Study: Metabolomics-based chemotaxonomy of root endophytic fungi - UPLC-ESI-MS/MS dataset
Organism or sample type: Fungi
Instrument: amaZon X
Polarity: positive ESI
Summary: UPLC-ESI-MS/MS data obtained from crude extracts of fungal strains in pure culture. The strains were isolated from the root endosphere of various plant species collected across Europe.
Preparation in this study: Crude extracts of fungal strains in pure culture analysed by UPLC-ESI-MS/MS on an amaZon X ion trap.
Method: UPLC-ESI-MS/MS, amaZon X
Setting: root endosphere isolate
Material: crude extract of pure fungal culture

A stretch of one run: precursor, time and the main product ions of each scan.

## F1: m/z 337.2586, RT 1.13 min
m/z        Int. (%)
115.1062   6
143.0759   25
189.0592   73
190.0930   7
193.1270   2
203.1336   4
205.0863   100
206.0609   15
221.0659   14
222.0732   2
231.0418   22
232.0458   4
249.0700   28
250.0779   6
263.1190   1
267.0353   85
268.0253   12
291.0503   1
303.3316   1
319.0233   3
320.1108   1
329.7101   1

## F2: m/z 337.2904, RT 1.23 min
m/z        Int. (%)
115.1040   5
143.0783   28
144.0845   3
189.0282   83
190.0833   7
193.0694   4
203.1114   3
205.0995   100
206.1169   19
221.0428   14
222.0157   2
231.0470   33
232.0539   1
249.0425   26
250.0630   7
266.0753   1
267.0734   92
268.0735   14
291.0731   2
292.1201   1
319.2304   3
320.0634   1

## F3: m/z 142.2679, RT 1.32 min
m/z        Int. (%)
100.1036   100
113.9281   39
124.0803   45
131.9586   30

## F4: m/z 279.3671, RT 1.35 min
m/z        Int. (%)
131.1153   31
135.1102   22
136.0122   33
149.1011   38
150.0840   22
151.1775   19
161.9654   88
163.0271   23
167.0808   31
173.1859   25
187.1311   21
191.0430   21
204.9950   35
206.1614   42
207.9151   25
208.1458   36
219.0859   100
233.9489   30
245.1343   34
261.9868   31
263.1807   43
277.0537   33

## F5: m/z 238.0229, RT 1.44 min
m/z        Int. (%)
109.1185   5
113.0476   3
118.0099   22
129.0383   4
136.0802   4
157.1154   4
163.1628   4
176.0843   5
190.9634   11
191.1413   5
192.0465   3
193.0960   9
195.0721   4
202.0217   5
206.0419   100
207.0499   8
208.9906   4
211.0841   3
216.8658   5
218.0111   8
219.1637   22
221.0531   3

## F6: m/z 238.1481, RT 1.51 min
m/z        Int. (%)
118.0826   13
119.8963   3
129.0948   5
147.1885   3
149.9846   4
162.0654   4
175.9905   4
177.0230   5
177.2081   2
178.1541   7
192.9074   5
195.9279   4
201.1368   4
206.0721   100
207.0124   5
209.0467   4
210.0999   4
218.1428   6
218.9109   6
219.1348   14
220.0282   4
221.2128   8

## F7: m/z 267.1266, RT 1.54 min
m/z        Int. (%)
121.1489   4
135.0692   3
136.0218   3
143.0477   40
189.0424   100
189.9730   9
205.0735   71
206.0486   11
208.2405   3
220.0330   7
221.0974   7
222.1077   5
223.0219   3
225.8841   4
231.0110   6
233.0364   3
235.8398   3
247.0687   5
248.1509   11
249.0655   20
250.0017   4
251.1780   3

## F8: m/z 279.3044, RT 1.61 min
m/z        Int. (%)
130.0843   16
136.0719   19
149.0600   16
163.0841   19
165.1206   15
180.0482   30
187.0844   16
189.9278   14
195.0845   24
201.1046   58
208.0809   43
210.2092   20
218.9946   100
220.0139   40
220.9795   21
232.0844   15
235.9648   16
236.9369   30
242.0497   23
245.2370   19
262.0708   36
263.2235   20

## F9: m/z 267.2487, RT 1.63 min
m/z        Int. (%)
132.9606   4
143.0466   42
143.9492   7
188.1781   3
189.0128   100
190.0574   11
193.8970   4
202.1168   4
203.0659   10
205.0544   81
206.0174   12
220.0697   12
221.0150   9
222.0411   3
224.0388   7
230.0219   3
231.0844   6
247.1454   5
247.9960   6
248.2179   9
249.0608   37
250.0123   5

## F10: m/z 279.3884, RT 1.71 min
m/z        Int. (%)
137.0934   21
148.9899   21
161.1466   30
162.1118   21
163.1200   41
173.0348   27
180.1234   30
187.2088   21
189.8370   38
191.0740   24
200.9945   49
205.0484   27
207.0432   30
207.9770   67
219.0348   100
219.9689   27
233.0532   27
234.8745   26
243.1489   26
249.0532   26
253.1498   19
263.0870   62

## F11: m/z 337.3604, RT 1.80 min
m/z        Int. (%)
115.1179   4
143.0771   27
144.0457   3
189.0319   82
190.0201   13
193.1302   3
203.1051   3
205.0987   100
206.0958   17
221.0947   17
222.0717   4
231.0639   26
232.1035   3
249.0638   23
250.0719   5
267.0347   88
268.0555   12
292.0491   2
298.3344   1
303.2442   2
316.0743   2
319.1679   3

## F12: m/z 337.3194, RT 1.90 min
m/z        Int. (%)
115.0575   6
143.0553   26
144.0416   2
189.0440   71
190.0478   10
193.1113   2
203.0922   6
205.0793   100
206.0942   12
221.0894   13
222.1290   4
231.0458   24
232.0476   4
249.0527   26
250.0945   6
267.0710   82
268.0383   15
308.1342   2
319.1870   2
320.0601   1

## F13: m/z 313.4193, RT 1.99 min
m/z        Int. (%)
117.1182   22
122.9283   20
137.1646   40
151.1677   23
174.1482   27
230.2405   42
252.7291   23
253.9435   43
254.8978   26
257.1950   35
258.2908   28
266.8843   45
270.8025   20
280.8926   21
282.8541   44
287.3102   21
293.9327   86
294.2206   27
294.9566   60
295.2764   27
296.1473   100
311.8488   37

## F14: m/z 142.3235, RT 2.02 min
m/z        Int. (%)
113.9768   100
122.9844   50
124.0223   81
124.8951   36

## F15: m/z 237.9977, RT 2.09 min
m/z        Int. (%)
118.0702   17
119.1487   8
121.1143   5
160.9711   4
163.2095   4
168.0846   4
175.0395   8
176.9910   3
179.0844   8
189.2095   3
191.0203   7
192.1151   6
193.2093   3
193.9154   7
194.9594   3
206.0530   100
207.0974   13
214.8967   4
218.0219   5
219.1660   27
220.0408   8
220.9476   5

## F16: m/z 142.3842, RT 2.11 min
m/z        Int. (%)
113.0844   54
113.9284   42
120.0468   19
124.0361   100
125.0534   57

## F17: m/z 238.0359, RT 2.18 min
m/z        Int. (%)
118.0712   27
119.1067   6
122.1150   2
149.1487   4
163.1534   5
169.8340   3
177.0011   6
177.9923   6
191.1474   5
196.0587   4
206.0637   100
207.0128   3
208.8996   2
210.2407   3
213.8661   10
217.1469   3
218.0316   7
219.0928   13
220.1750   7
221.0219   6
221.2497   3
235.8069   3

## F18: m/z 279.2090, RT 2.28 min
m/z        Int. (%)
148.9609   25
163.1031   21
173.1469   11
175.2093   11
180.1021   16
200.9803   14
208.0903   15
208.8655   11
219.0032   100
220.0441   23
221.8656   10
223.7745   16
233.0654   13
235.0201   15
236.0847   9
242.0840   13
245.1968   43
249.0150   14
252.9462   22
261.0710   44
261.9977   16
276.7525   12

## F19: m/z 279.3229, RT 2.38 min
m/z        Int. (%)
110.0882   31
136.0693   23
147.1153   21
162.0581   89
163.0471   17
165.9595   37
178.0219   18
180.0128   46
189.9931   16
200.9710   28
208.0738   32
219.0842   100
219.9998   37
230.1386   20
234.1104   17
237.0491   17
245.1688   37
247.9908   19
249.2049   42
257.2414   18
261.1661   31
262.1590   83

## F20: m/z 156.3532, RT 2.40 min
m/z        Int. (%)
109.0823   16
112.2716   24
124.2371   100
126.9822   74
139.3027   45
154.2720   32

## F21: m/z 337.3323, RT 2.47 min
m/z        Int. (%)
115.1175   3
143.0518   26
179.1153   2
189.0705   68
190.0151   7
193.0925   2
194.0653   1
203.0092   2
203.1750   2
205.0925   100
206.0874   15
221.0608   11
222.1214   2
231.0565   26
232.0841   5
249.0355   30
250.0087   3
267.0434   75
267.9938   12
268.1339   3
318.0946   1
319.1906   3

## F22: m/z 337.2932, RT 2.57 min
m/z        Int. (%)
115.0857   4
143.0572   30
157.0912   1
179.1025   1
189.0257   68
190.0451   8
193.1148   3
203.0791   4
205.0902   100
206.1054   17
221.0663   18
222.0436   1
231.0541   25
232.0876   6
249.0714   28
250.0439   6
267.0482   74
268.0230   11
303.3379   2
318.9476   3
319.1726   2
334.3040   1

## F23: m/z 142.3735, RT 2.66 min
m/z        Int. (%)
114.0532   100

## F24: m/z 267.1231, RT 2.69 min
m/z        Int. (%)
105.0742   4
108.0485   3
137.0844   4
143.0580   32
167.9594   3
189.0425   100
189.7767   3
190.0539   9
203.1194   6
205.0488   83
206.0201   8
211.0665   4
220.0062   7
221.0575   18
225.9844   3
231.0834   6
247.0609   9
247.2133   4
248.0409   12
249.0312   28
249.2133   8
249.9875   6

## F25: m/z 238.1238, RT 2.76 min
m/z        Int. (%)
118.0849   17
135.1580   4
151.1778   4
156.0844   3
163.0215   4
178.0574   3
190.9539   5
191.9791   5
192.9554   8
195.0955   6
196.0127   9
198.9594   3
201.1467   5
202.2263   4
203.1564   6
206.0660   100
208.9303   3
219.1703   32
220.0339   12
220.1470   3
220.8680   7
221.1606   6

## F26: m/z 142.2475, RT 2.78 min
m/z        Int. (%)
100.2406   100
114.0102   41
124.0225   40

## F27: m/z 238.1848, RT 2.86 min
m/z        Int. (%)
118.0633   9
127.9316   3
133.0280   4
137.1465   3
149.1775   7
151.1202   3
161.1154   3
176.9634   6
181.8970   3
191.9758   12
194.9283   4
195.1197   5
196.0085   14
206.0677   100
207.0948   7
208.9262   7
210.0217   5
213.8637   5
214.9281   8
218.9354   6
220.0950   6
220.7871   4

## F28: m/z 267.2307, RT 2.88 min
m/z        Int. (%)
115.1364   3
119.1470   3
143.0923   43
165.0528   5
188.9949   100
189.9834   9
191.0583   5
193.0841   4
203.2114   4
205.0321   82
206.0404   16
220.0579   12
221.0388   17
222.0998   9
230.9679   3
231.9907   5
237.2405   5
247.1833   7
248.0098   11
248.1891   3
249.0734   55
249.9141   4

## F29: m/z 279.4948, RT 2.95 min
m/z        Int. (%)
137.9282   12
147.1357   16
149.0970   18
160.1157   10
163.1019   33
169.1153   19
173.0250   10
177.0477   20
180.0769   13
202.0844   13
207.9516   13
209.1528   11
219.0837   100
220.0089   51
236.7352   11
238.9590   15
241.9907   10
245.2453   43
247.9008   18
249.1789   10
261.1349   28
277.7718   19

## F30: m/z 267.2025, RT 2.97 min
m/z        Int. (%)
115.1276   4
123.1643   3
136.0571   5
139.1781   6
143.0240   48
143.9282   4
178.0886   3
180.1156   10
189.0376   98
189.9478   7
205.1085   100
206.0527   7
207.0531   4
220.1532   10
221.0737   17
222.0218   4
223.0327   3
231.0908   13
247.2162   8
248.0112   14
249.0027   39
250.0159   7
